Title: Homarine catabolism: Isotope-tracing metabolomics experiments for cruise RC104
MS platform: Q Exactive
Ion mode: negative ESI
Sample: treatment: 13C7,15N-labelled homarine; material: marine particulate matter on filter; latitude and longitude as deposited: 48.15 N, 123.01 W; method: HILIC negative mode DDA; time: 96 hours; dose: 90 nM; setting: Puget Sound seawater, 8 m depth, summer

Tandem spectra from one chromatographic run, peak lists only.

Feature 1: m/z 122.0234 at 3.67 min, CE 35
50.1562,8
63.8497,7
75.5113,7
76.1147,6
122.0235,100

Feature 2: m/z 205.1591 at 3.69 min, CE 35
56.9945,4
59.9840,1
166.0535,3
205.1591,100

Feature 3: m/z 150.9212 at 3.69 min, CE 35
80.9156,100
150.9213,17

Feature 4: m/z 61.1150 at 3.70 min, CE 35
60.9918,100

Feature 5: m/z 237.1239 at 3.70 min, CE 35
60.9988,1
72.8899,1
75.9624,1
78.9175,1
80.9638,1
94.0242,1
94.9791,1
116.9271,2
132.0683,1
150.1275,1
169.2162,1
175.0748,1
192.8219,1
193.1337,8
217.8413,1
219.2575,2
237.1240,100

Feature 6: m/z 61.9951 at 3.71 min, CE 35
60.9919,1
61.9871,100
61.9952,46

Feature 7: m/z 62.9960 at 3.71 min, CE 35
60.9919,1
62.9961,100

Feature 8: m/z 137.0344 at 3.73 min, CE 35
79.9561,5
93.0446,100
137.0346,20

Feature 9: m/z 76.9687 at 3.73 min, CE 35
59.9660,3
59.9841,2
76.9688,100

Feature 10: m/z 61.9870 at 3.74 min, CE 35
60.9919,1
61.9871,100
61.9952,48

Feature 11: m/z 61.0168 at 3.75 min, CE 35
60.9918,100

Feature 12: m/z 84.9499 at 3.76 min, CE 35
68.9550,5
84.9499,100
